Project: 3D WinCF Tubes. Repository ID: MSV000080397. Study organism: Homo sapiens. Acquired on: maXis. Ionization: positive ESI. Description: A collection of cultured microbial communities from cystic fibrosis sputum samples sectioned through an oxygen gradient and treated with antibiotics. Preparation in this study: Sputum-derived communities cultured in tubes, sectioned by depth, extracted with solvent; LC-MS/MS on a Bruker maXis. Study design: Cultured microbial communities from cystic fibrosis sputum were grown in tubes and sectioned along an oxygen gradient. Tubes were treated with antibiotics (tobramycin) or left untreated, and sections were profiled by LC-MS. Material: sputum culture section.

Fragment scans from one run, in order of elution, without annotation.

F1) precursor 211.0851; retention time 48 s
211.083:15 196.060:25 192.065:7 183.092:25 182.080:14 181.072:8 179.059:5 169.069:10 168.066:100 168.031:7 166.063:10 145.054:7 142.051:7 141.058:15 140.050:7 90.039:8

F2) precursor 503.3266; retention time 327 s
449.086:11 353.090:9 333.021:12 285.188:11 282.145:13 268.223:9 267.072:9 264.906:9 262.184:12 260.163:100 245.173:14 244.167:79 242.154:10 229.976:11 217.072:9 216.139:10 202.102:10 201.152:9 194.004:11 159.116:9 155.146:11 131.001:10

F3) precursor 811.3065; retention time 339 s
559.663:7 536.078:7 517.468:6 499.146:6 469.031:6 452.822:6 428.144:7 427.139:14 426.198:8 426.139:19 425.227:6 425.137:100 416.998:6 409.166:13 292.826:6 276.203:7 273.112:9 264.954:6 262.916:6 260.710:7 184.074:10 140.068:7

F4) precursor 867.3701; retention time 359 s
826.971:4 765.216:4 708.733:4 618.930:4 605.566:4 555.144:4 545.263:4 487.196:4 456.167:6 455.167:19 454.172:41 453.166:100 438.212:4 437.193:13 401.431:4 398.212:4 394.006:4 293.228:4 203.868:4 191.131:4 120.080:4 119.085:4

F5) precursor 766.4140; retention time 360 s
453.153:6 439.193:6 438.195:36 437.466:3 437.267:5 437.192:100 420.089:3 418.859:5 413.748:4 360.657:4 354.230:4 353.210:4 352.203:12 302.183:4 253.107:4 193.141:4 187.136:4 187.013:4 184.075:3 175.037:4 147.048:4 102.097:4

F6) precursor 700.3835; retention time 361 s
674.379:3 571.065:2 528.598:2 459.179:3 444.833:3 437.194:10 390.761:3 353.202:3 289.194:2 288.284:4 288.189:4 287.181:20 286.274:5 286.179:100 282.249:3 254.127:3 243.932:3 207.131:2 150.919:2 135.083:3 119.089:3 98.918:3

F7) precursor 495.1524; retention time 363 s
456.307:15 441.051:13 440.517:10 438.254:10 438.198:44 437.264:10 437.194:100 397.102:10 362.170:10 339.207:12 317.166:10 303.120:13 292.120:13 259.073:10 247.876:14 214.946:10 209.110:12 193.139:14 184.073:12 180.899:16 163.054:13 131.083:15

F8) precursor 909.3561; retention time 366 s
867.401:3 799.523:3 509.118:3 500.158:7 499.166:27 497.156:3 496.146:3 495.150:22 491.131:10 490.814:3 455.148:4 454.165:4 453.656:3 438.267:4 438.198:29 437.193:100 436.180:3 434.940:3 428.105:4 415.198:3 233.788:4 225.751:4

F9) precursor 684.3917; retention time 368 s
561.207:6 552.192:6 438.204:9 437.192:22 336.966:5 304.118:6 286.173:7 274.271:7 272.254:6 272.187:7 271.220:7 271.189:9 270.182:100 270.111:8 269.772:8 268.172:16 267.228:6 242.283:6 216.113:6 212.229:7 185.979:5 135.022:7

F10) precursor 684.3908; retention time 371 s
556.981:5 529.137:4 523.222:5 512.127:4 491.801:4 471.189:4 437.189:12 419.115:4 396.179:5 357.144:4 351.754:4 333.758:4 300.920:4 273.200:10 272.246:4 272.200:47 271.186:23 270.184:100 269.166:6 196.990:4 182.904:4 119.083:4

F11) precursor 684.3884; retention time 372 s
461.045:3 441.502:3 439.202:4 438.196:9 437.196:10 300.258:3 275.226:4 274.208:5 273.205:14 272.247:5 272.201:61 271.187:32 270.185:100 268.171:3 259.835:3 247.075:3 188.951:3 176.802:3 158.910:4 140.065:4 82.945:4 80.949:3

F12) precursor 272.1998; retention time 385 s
272.199:64 270.178:9 270.105:8 220.073:8 187.078:8 186.091:18 184.075:33 178.038:8 175.051:8 174.092:8 173.080:14 172.077:43 168.085:7 161.074:9 160.071:26 159.066:100 133.061:8 120.041:17 94.887:8 79.054:10 78.083:9 68.959:8

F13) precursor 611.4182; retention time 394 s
515.250:9 451.207:7 427.936:7 350.313:8 317.318:9 316.319:13 316.229:7 315.299:8 315.214:32 314.210:78 300.212:7 299.216:12 298.217:100 296.245:7 296.201:12 295.147:7 287.934:10 223.935:8 185.085:7 167.977:9 160.077:8 112.059:10

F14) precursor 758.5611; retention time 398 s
714.992:13 655.031:13 585.179:21 583.123:10 542.347:10 512.190:11 480.841:13 466.258:12 451.262:11 380.921:12 335.231:11 313.265:11 273.178:11 250.961:12 217.134:11 204.081:11 186.074:11 185.081:13 184.071:100 146.974:13 104.103:10 86.097:12

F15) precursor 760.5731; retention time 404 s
758.578:11 620.885:8 616.755:6 610.310:6 518.316:9 436.474:9 405.260:6 378.155:6 365.905:6 337.119:6 323.212:8 314.985:7 313.265:7 262.076:8 185.076:10 184.132:7 184.073:100 152.930:8 150.999:8 104.102:6 95.121:7 86.097:14

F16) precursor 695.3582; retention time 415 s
695.362:25 693.363:9 564.414:8 547.158:9 527.218:13 526.236:21 525.228:100 523.591:9 519.441:8 504.865:8 463.233:8 385.228:8 331.134:8 251.049:13 233.115:10 215.135:7 215.111:11 188.987:8 177.111:10 177.021:12 176.065:8 89.065:9

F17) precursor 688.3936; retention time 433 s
688.394:72 686.685:28 685.441:34 635.805:30 549.519:30 547.470:30 541.328:53 503.241:37 500.257:30 396.276:38 395.278:100 317.113:31 315.105:88 231.120:27 217.043:27 186.153:27 184.129:29 184.081:27 169.046:28 121.067:27 96.904:32 77.048:31

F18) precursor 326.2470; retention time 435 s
326.245:85 324.234:18 244.883:10 228.138:10 215.133:12 213.120:12 212.106:17 200.108:10 199.093:14 198.090:27 186.090:12 185.084:23 184.075:36 183.069:24 174.084:14 173.082:22 172.075:100 171.068:10 160.071:42 159.066:61 158.052:10 81.082:11

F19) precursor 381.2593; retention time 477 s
379.309:100 379.203:9 346.868:14 319.840:11 287.246:10 282.185:10 265.261:11 265.164:9 264.265:14 196.099:9 195.083:9 183.089:10 182.080:31 159.982:13 156.103:14 154.120:14 149.134:9 119.085:10 117.069:10 112.084:10 111.034:12 107.081:10

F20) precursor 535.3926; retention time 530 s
477.327:11 398.373:26 397.444:11 397.367:100 366.370:17 363.176:13 313.311:12 299.342:13 298.215:12 284.259:13 282.273:19 238.086:12 232.136:15 216.056:13 213.090:14 195.133:14 155.091:12 147.048:12 138.054:12 133.083:24 117.087:11 96.091:17

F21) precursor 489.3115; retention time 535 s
489.314:100 484.427:11 458.355:11 424.464:11 388.322:9 374.219:11 365.290:10 327.286:12 307.105:10 305.785:9 301.158:10 293.167:12 288.201:9 251.053:19 212.191:10 211.078:11 202.055:10 201.053:10 184.100:14 125.092:13 104.989:9 99.045:11

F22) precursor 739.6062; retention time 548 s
736.567:4 603.561:3 603.525:4 577.513:4 551.495:3 386.228:4 385.281:4 385.234:8 383.301:5 382.296:28 381.379:3 381.297:100 367.294:3 243.286:3 225.159:4 188.192:3 186.077:4 185.074:5 184.071:34 164.011:4 130.996:4 86.097:3

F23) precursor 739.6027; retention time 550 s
697.478:2 683.492:2 621.339:2 601.516:2 579.507:2 559.469:2 385.232:6 383.297:4 382.299:28 381.295:100 381.071:2 339.194:2 287.118:2 264.258:2 235.022:2 186.077:6 185.075:10 184.072:36 169.063:2 164.010:3 120.966:2 85.102:3

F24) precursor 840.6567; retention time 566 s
837.655:10 783.574:22 782.560:27 781.584:15 780.595:14 756.545:13 723.533:9 723.483:16 657.607:16 578.514:10 577.527:11 568.175:10 291.124:10 282.259:13 264.268:10 239.238:10 185.077:19 184.071:100 164.015:10 146.987:10 123.145:9 80.944:10

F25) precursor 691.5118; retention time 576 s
691.507:100 688.478:14 547.466:13 505.346:8 440.004:9 422.043:8 415.279:12 401.416:9 398.204:9 382.230:8 354.224:15 353.222:9 335.217:8 260.171:8 245.151:8 243.070:10 228.129:8 208.142:11 184.075:13 138.045:9 127.146:9 121.098:8

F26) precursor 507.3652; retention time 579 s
507.367:100 505.341:15 400.150:12 333.276:12 329.231:15 306.164:17 272.696:15 263.097:12 260.149:13 257.245:14 254.262:15 254.219:13 233.159:19 195.099:14 182.891:14 181.072:12 174.147:13 129.052:16 111.049:15 109.099:16 102.065:12 97.060:15

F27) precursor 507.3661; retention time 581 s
507.366:100 463.314:10 377.101:11 307.295:13 296.967:13 284.270:11 282.307:14 257.249:11 254.251:14 251.128:25 214.156:11 210.152:11 207.214:16 195.125:16 195.103:34 191.138:12 184.885:16 177.119:12 174.147:14 147.090:12 133.081:13 132.107:11

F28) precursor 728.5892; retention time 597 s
711.562:19 671.626:9 666.477:11 592.382:9 502.533:9 369.153:10 342.201:9 341.336:9 284.166:10 260.165:17 203.125:10 189.014:9 184.216:9 184.072:100 177.114:22 174.150:9 152.064:11 145.081:10 125.002:13 117.093:10 115.076:13 89.058:10

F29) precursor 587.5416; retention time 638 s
587.543:100 585.515:6 585.462:13 585.279:8 532.571:6 433.290:6 385.185:7 367.333:6 315.201:7 309.302:7 284.994:6 283.259:10 231.950:7 231.090:5 230.906:6 205.213:6 197.074:6 196.126:6 195.142:6 132.099:6 121.081:6 79.934:8

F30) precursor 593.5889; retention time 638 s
590.559:15 545.253:12 539.590:11 520.601:11 338.331:10 329.335:11 327.334:25 311.313:38 310.307:100 309.320:29 284.816:11 280.289:10 264.261:12 258.811:10 239.088:11 209.041:12 167.101:12 164.913:10 153.049:12 125.133:13 117.991:11 81.025:12

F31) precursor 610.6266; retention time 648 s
575.502:25 565.556:28 548.545:20 339.272:17 328.336:18 327.337:34 313.268:31 311.312:19 310.310:100 309.327:24 299.303:24 283.276:28 282.317:28 282.279:69 281.300:20 245.241:19 186.161:18 145.078:20 144.077:24 133.066:17 90.974:19 79.055:24

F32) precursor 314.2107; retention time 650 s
314.206:65 312.372:18 312.199:22 268.095:17 202.087:19 189.072:24 188.067:62 186.057:63 175.061:100 174.051:42 158.051:20 148.089:17 148.070:15 147.065:30 146.061:24 138.973:15 133.045:14 132.178:17 130.063:15 127.155:14 116.065:15 113.850:15

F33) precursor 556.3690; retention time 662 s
554.284:67 536.513:94 478.014:65 458.397:73 430.322:71 403.164:60 349.214:60 327.378:65 313.173:62 300.190:62 284.815:70 275.093:100 260.956:66 240.148:63 236.117:73 227.192:69 224.062:70 211.883:66 205.103:79 152.871:81 137.095:66 89.061:68

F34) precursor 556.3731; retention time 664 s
554.555:81 553.318:73 515.015:63 452.429:66 430.324:66 370.192:66 327.191:100 301.306:72 295.079:67 284.316:68 282.312:68 282.267:67 270.961:68 260.168:61 240.272:62 238.044:69 211.092:61 203.133:66 183.212:89 159.058:60 117.052:84 89.059:71

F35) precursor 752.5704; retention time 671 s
752.564:100 750.013:16 749.725:17 697.460:15 695.022:15 688.615:22 615.570:16 614.470:17 604.649:14 341.306:14 327.194:17 314.295:15 290.217:14 280.163:16 233.178:14 227.122:16 159.084:18 146.979:25 117.089:16 115.074:15 99.079:16 87.046:15

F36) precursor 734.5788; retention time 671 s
734.570:11 695.456:17 675.508:10 597.483:15 575.603:11 575.513:23 533.525:11 494.487:10 456.238:11 439.372:11 265.270:15 264.261:14 199.212:10 185.074:12 184.075:100 164.010:20 133.088:15 120.970:14 117.094:10 106.971:10 90.974:10 63.024:9

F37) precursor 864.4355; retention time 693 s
864.438:100 797.591:17 576.320:31 430.249:21 429.245:51 428.243:25 427.280:19 415.210:16 399.188:18 279.133:16 260.160:40 135.080:24 131.062:17 129.056:18 120.086:15 119.084:35 117.095:15 112.045:15 111.040:16 95.086:17 91.053:17 87.042:27

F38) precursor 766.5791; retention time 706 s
766.575:100 764.040:14 637.455:13 633.511:17 577.510:35 576.488:12 532.320:13 519.532:13 468.386:12 467.377:12 463.318:14 443.329:14 383.334:15 341.303:28 225.214:15 186.079:12 164.018:13 135.115:13 122.971:13 120.964:19 116.076:14 75.037:12

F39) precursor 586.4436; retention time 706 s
586.451:27 532.381:5 531.384:14 530.380:57 476.328:8 475.320:39 474.382:7 474.317:100 420.265:4 419.255:13 418.255:59 368.762:4 363.187:9 362.189:13 342.222:6 310.236:4 307.128:5 306.126:7 289.102:4 282.184:4 259.129:4 90.973:4

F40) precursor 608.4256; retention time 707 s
608.429:100 606.570:8 605.476:11 591.511:17 524.091:8 408.299:8 407.263:9 353.278:11 313.271:12 304.256:8 282.272:15 279.270:8 251.238:8 240.272:9 216.925:8 206.144:8 200.954:10 177.128:10 175.132:8 145.092:9 133.056:9 87.044:16

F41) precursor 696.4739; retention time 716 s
680.449:23 679.451:19 624.385:55 623.391:79 569.326:22 568.325:48 567.322:100 512.259:17 511.256:93 456.198:27 455.196:37 369.355:20 363.168:14 319.212:25 310.846:14 261.163:14 229.181:16 193.094:17 121.076:17 118.091:15 115.114:15 71.092:19

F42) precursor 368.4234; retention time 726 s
368.420:100 350.297:10 325.331:10 324.326:9 317.041:9 276.153:12 266.188:7 266.166:19 258.154:13 221.204:7 213.171:10 206.065:12 175.058:12 152.088:10 121.095:16 119.084:12 107.972:15 107.081:14 87.011:10

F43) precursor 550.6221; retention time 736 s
550.624:100 515.464:8 422.046:8 413.307:8 383.291:9 382.295:10 327.201:14 313.301:9 293.984:9 289.196:9 289.167:9 285.115:9 276.878:10 268.261:10 264.017:9 261.073:9 242.992:9 226.943:19 216.918:14 160.038:9 138.090:13 133.086:11

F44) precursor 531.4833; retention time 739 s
531.481:100 529.792:11 529.492:12 495.207:13 475.300:13 310.189:12 276.158:16 261.168:15 248.983:12 247.048:11 242.820:12 233.190:12 220.107:16 209.137:13 201.083:15 176.082:15 174.054:18 172.082:13 158.958:11 135.001:28 105.068:12 90.973:13

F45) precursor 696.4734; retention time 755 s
694.632:21 591.542:12 562.507:16 561.580:17 561.502:90 560.601:14 560.501:100 498.514:14 411.195:12 372.098:12 311.298:12 307.221:12 296.285:15 278.918:15 260.042:15 247.118:14 218.917:12 213.176:16 131.033:14 119.087:12 117.091:13 88.045:17

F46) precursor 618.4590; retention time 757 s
616.571:21 615.577:15 615.477:12 573.356:12 564.895:17 561.495:24 560.496:100 559.399:15 543.546:15 472.831:12 357.079:12 320.238:14 319.922:13 304.184:12 295.222:12 291.233:16 277.208:13 217.125:14 211.144:15 157.141:11 156.989:13 80.901:18

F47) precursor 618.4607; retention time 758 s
616.586:7 616.308:7 615.583:17 563.518:6 562.495:9 561.568:8 561.504:18 560.764:6 560.496:100 423.265:8 380.169:6 349.257:8 310.293:7 234.165:6 227.208:6 210.112:8 205.116:6 186.166:8 175.035:8 166.081:7 82.941:7 80.947:8

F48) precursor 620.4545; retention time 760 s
618.641:11 618.601:13 604.549:11 567.319:10 565.719:9 562.515:17 562.508:14 561.510:24 561.279:10 560.592:15 560.500:100 560.384:11 558.682:11 485.114:9 453.347:12 299.157:12 289.171:11 271.145:11 222.080:13 101.097:15 82.941:13 80.948:20

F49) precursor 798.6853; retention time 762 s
795.685:8 782.017:6 734.480:6 630.011:6 562.538:6 561.619:6 561.508:7 560.505:19 543.507:6 483.361:7 264.268:15 263.127:7 262.172:6 261.171:24 260.163:100 258.145:8 200.958:8 191.021:7 184.089:7 184.069:8 163.146:6 107.964:6

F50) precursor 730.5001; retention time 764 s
718.464:18 686.531:22 661.552:24 659.525:24 617.544:19 561.519:24 560.538:27 560.501:100 526.439:20 398.963:17 342.154:17 226.957:16 216.192:19 200.122:19 199.229:17 184.074:67 176.128:20 164.008:19 118.094:22 117.093:21 87.097:19 87.043:17

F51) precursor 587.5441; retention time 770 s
587.550:100 546.367:10 518.602:12 448.243:11 417.192:10 403.273:10 369.346:10 311.287:10 309.274:12 306.970:16 303.861:11 261.172:11 254.072:13 241.040:10 216.917:12 179.098:12 178.981:11 176.986:10 147.012:11 134.015:13 126.061:13 81.072:17

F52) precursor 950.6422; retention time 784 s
821.421:10 707.033:7 686.532:7 686.440:8 413.901:8 354.057:9 310.831:8 289.198:19 288.237:8 288.194:100 287.192:11 287.138:9 286.178:65 285.265:8 236.802:8 226.945:8 218.924:9 216.919:14 203.136:9 189.090:9 175.801:7 129.956:12

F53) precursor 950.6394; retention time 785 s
810.648:9 619.501:10 575.522:10 420.882:10 412.849:10 404.922:11 289.198:22 288.194:100 287.232:10 287.183:18 286.926:10 286.179:81 254.855:9 226.967:10 216.919:10 186.051:11 175.055:11 160.135:9 157.128:12 146.992:10 141.092:9 116.852:9
